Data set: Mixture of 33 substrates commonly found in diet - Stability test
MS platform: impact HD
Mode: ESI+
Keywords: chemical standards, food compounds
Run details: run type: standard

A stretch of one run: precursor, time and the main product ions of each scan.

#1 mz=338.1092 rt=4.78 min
101.9496 ... 311
119.9607 ... 164
137.9718 ... 166
155.9833 ... 83
164.9402 ... 46
179.9643 ... 522
197.9761 ... 719
200.9637 ... 74
202.9561 ... 48
215.9871 ... 1000
217.9875 ... 53
233.1638 ... 52

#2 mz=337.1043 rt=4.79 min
101.9509 ... 170
119.9632 ... 68
179.9645 ... 484
180.9641 ... 42
195.0053 ... 43
197.9752 ... 828
215.9858 ... 1000
217.9845 ... 51
234.0020 ... 51
257.9768 ... 183
276.0014 ... 54
337.1060 ... 268

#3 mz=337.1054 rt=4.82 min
101.9506 ... 130
119.9629 ... 69
179.9652 ... 426
197.9755 ... 1000
199.9703 ... 58
215.9858 ... 876
257.9776 ... 95
258.9849 ... 55
275.9883 ... 172
337.1087 ... 328

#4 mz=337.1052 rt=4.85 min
101.9520 ... 283
119.9678 ... 70
179.9651 ... 407
197.9759 ... 911
199.9769 ... 55
215.9848 ... 1000
217.9856 ... 89
257.9771 ... 90
275.9843 ... 63
335.1799 ... 58
335.2151 ... 87
337.1027 ... 250

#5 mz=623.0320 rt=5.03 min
125.9926 ... 39
289.9441 ... 49
290.9302 ... 34
331.9538 ... 84
351.9611 ... 75
353.9543 ... 50
393.9700 ... 167
395.9645 ... 44
413.9765 ... 110
415.9731 ... 115
455.9868 ... 131
457.9818 ... 64
475.9931 ... 185
477.9891 ... 335
478.9933 ... 40
540.0063 ... 854
541.0099 ... 109
558.0164 ... 309
559.0165 ... 46
623.0323 ... 1000

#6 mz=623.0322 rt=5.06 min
289.9414 ... 71
291.9408 ... 49
329.9593 ... 40
331.9532 ... 98
351.9604 ... 76
393.9707 ... 236
413.9770 ... 134
415.9736 ... 136
455.9875 ... 202
457.9836 ... 55
475.9941 ... 222
477.9889 ... 407
478.9882 ... 44
540.0054 ... 912
541.0092 ... 134
558.0167 ... 377
559.0195 ... 46
623.0320 ... 1000

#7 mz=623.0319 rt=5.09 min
269.9364 ... 42
289.9425 ... 55
291.9401 ... 35
331.9533 ... 119
333.9493 ... 35
351.9614 ... 97
353.9562 ... 36
393.9717 ... 182
395.9711 ... 38
413.9766 ... 130
415.9740 ... 126
455.9883 ... 186
457.9859 ... 53
475.9936 ... 201
477.9897 ... 360
478.9900 ... 40
540.0052 ... 962
541.0112 ... 100
558.0157 ... 332
559.0209 ... 36
602.0221 ... 35
623.0320 ... 1000

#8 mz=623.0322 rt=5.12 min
287.9479 ... 42
289.9402 ... 60
291.9377 ... 44
331.9555 ... 105
351.9612 ... 96
353.9585 ... 38
373.9659 ... 38
393.9710 ... 215
395.9662 ... 38
413.9777 ... 135
415.9732 ... 128
455.9866 ... 165
457.9818 ... 60
475.9933 ... 204
477.9908 ... 394
478.9902 ... 47
540.0062 ... 890
541.0110 ... 111
558.0161 ... 349
623.0327 ... 1000

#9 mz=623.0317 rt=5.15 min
289.9440 ... 68
290.9276 ... 40
291.9382 ... 46
331.9544 ... 107
351.9629 ... 77
353.9546 ... 46
373.9641 ... 37
393.9704 ... 169
413.9790 ... 110
415.9715 ... 117
455.9874 ... 144
457.9843 ... 64
475.9941 ... 217
477.9894 ... 365
540.0062 ... 872
541.0082 ... 119
558.0162 ... 329
623.0322 ... 1000

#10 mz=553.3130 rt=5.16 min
251.0466 ... 172
307.1098 ... 578
308.1151 ... 91
363.1725 ... 1000
364.1788 ... 199
365.1761 ... 45
419.2361 ... 210
420.2351 ... 84
475.2963 ... 90

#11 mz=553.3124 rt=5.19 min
107.9681 ... 23
251.0495 ... 133
307.1114 ... 417
308.1107 ... 123
325.1187 ... 21
363.1725 ... 1000
364.1751 ... 209
365.1800 ... 53
419.2336 ... 207
420.2415 ... 53
475.2964 ... 61
476.2990 ... 24

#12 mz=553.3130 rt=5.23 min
79.0223 ... 76
251.0470 ... 288
252.0568 ... 80
255.1277 ... 34
307.1096 ... 749
308.1175 ... 74
363.1733 ... 1000
364.1774 ... 305
419.2391 ... 366
420.2387 ... 111
475.2973 ... 52

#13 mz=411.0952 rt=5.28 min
136.0644 ... 34
149.0238 ... 54
167.0539 ... 37
225.0622 ... 45
226.0456 ... 53
227.0448 ... 60
301.0573 ... 67
301.1438 ... 42
411.0942 ... 1000

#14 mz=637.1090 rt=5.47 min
333.0768 ... 50
337.1072 ... 43
361.0272 ... 40
621.1536 ... 95
622.1578 ... 53
637.1088 ... 1000

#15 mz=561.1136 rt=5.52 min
51.6302 ... 66
337.1004 ... 47
561.1120 ... 1000

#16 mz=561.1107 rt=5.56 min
173.0836 ... 78
543.0914 ... 51
559.1351 ... 48
559.5185 ... 59
561.1122 ... 1000

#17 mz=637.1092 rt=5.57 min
107.9669 ... 48
212.9762 ... 24
619.0991 ... 38
637.1072 ... 1000

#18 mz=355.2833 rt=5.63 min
121.1036 ... 42
355.2831 ... 1000

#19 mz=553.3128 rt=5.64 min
225.0472 ... 34
251.0471 ... 126
307.1107 ... 417
308.1144 ... 80
325.1199 ... 25
363.1740 ... 1000
364.1799 ... 230
419.2378 ... 235
420.2424 ... 73
475.3026 ... 49

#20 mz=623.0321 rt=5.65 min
287.9476 ... 39
289.9433 ... 48
291.9408 ... 38
331.9540 ... 108
351.9591 ... 52
353.9561 ... 36
393.9712 ... 179
413.9790 ... 129
415.9743 ... 107
455.9866 ... 149
457.9851 ... 43
475.9951 ... 189
477.9882 ... 347
540.0063 ... 821
541.0099 ... 88
558.0167 ... 273
623.0324 ... 1000

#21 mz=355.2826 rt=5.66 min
340.3583 ... 47
353.1626 ... 44
355.2844 ... 1000

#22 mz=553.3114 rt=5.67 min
107.9664 ... 31
251.0482 ... 192
252.0526 ... 53
307.1100 ... 424
308.1169 ... 73
363.1732 ... 1000
364.1800 ... 281
419.2351 ... 190
420.2409 ... 93
475.2968 ... 81
550.6354 ... 32

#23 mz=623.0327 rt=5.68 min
287.9494 ... 38
289.9446 ... 49
331.9536 ... 73
351.9629 ... 63
393.9712 ... 195
413.9770 ... 120
415.9739 ... 135
455.9876 ... 181
457.9832 ... 47
475.9926 ... 214
477.9900 ... 361
478.9919 ... 42
540.0065 ... 952
541.0079 ... 120
558.0165 ... 355
623.0322 ... 1000

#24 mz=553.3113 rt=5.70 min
251.0466 ... 109
252.0513 ... 31
307.1094 ... 454
308.1158 ... 94
309.1201 ... 11
363.1727 ... 1000
364.1763 ... 215
365.1842 ... 17
381.1797 ... 30
419.2345 ... 306
420.2389 ... 68
421.2397 ... 20
475.2970 ... 30
476.2981 ... 11

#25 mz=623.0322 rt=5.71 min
289.9431 ... 50
290.9285 ... 35
291.9410 ... 37
331.9545 ... 93
333.9499 ... 35
351.9609 ... 74
352.9457 ... 35
353.9562 ... 45
393.9723 ... 156
413.9776 ... 97
415.9717 ... 103
455.9875 ... 129
457.9847 ... 40
475.9935 ... 183
477.9905 ... 330
540.0057 ... 808
541.0085 ... 95
558.0164 ... 330
559.0261 ... 36
623.0329 ... 1000

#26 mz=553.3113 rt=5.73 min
79.0232 ... 21
107.9692 ... 15
175.0137 ... 11
251.0472 ... 224
252.0473 ... 18
269.0552 ... 12
307.1103 ... 520
308.1153 ... 101
325.1153 ... 14
363.1736 ... 1000
364.1761 ... 212
365.1797 ... 46
381.1903 ... 17
419.2346 ... 270
420.2418 ... 78
421.2365 ... 17
475.2987 ... 55
476.2983 ... 15
485.1136 ... 14
550.6303 ... 10

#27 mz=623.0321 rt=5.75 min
291.9387 ... 47
329.9593 ... 37
331.9532 ... 71
351.9614 ... 49
353.9553 ... 45
393.9701 ... 158
413.9770 ... 100
415.9742 ... 107
455.9871 ... 145
457.9809 ... 44
475.9941 ... 161
477.9900 ... 304
478.9928 ... 48
540.0055 ... 873
541.0100 ... 98
558.0171 ... 274
559.0219 ... 41
623.0314 ... 1000

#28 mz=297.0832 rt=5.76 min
91.0579 ... 122
207.0345 ... 60
225.0445 ... 559
248.9858 ... 59
249.9932 ... 94
265.0229 ... 258
267.0003 ... 796
267.9985 ... 109
268.9984 ... 58
281.0549 ... 195
282.0480 ... 64
283.0316 ... 1000
284.0327 ... 175
285.0067 ... 85
285.0282 ... 147

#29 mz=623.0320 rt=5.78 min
289.9436 ... 48
331.9530 ... 68
351.9620 ... 77
353.9553 ... 44
393.9699 ... 145
413.9754 ... 107
415.9733 ... 97
455.9895 ... 126
457.9833 ... 55
475.9941 ... 152
477.9890 ... 297
540.0062 ... 762
541.0107 ... 98
558.0165 ... 268
623.0330 ... 1000

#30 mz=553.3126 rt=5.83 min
197.0037 ... 31
251.0474 ... 278
307.1104 ... 646
308.1145 ... 76
325.1209 ... 35
363.1716 ... 1000
364.1750 ... 270
365.1795 ... 38
419.2361 ... 280
420.2354 ... 62
475.2934 ... 102
476.3022 ... 53
550.6545 ... 35
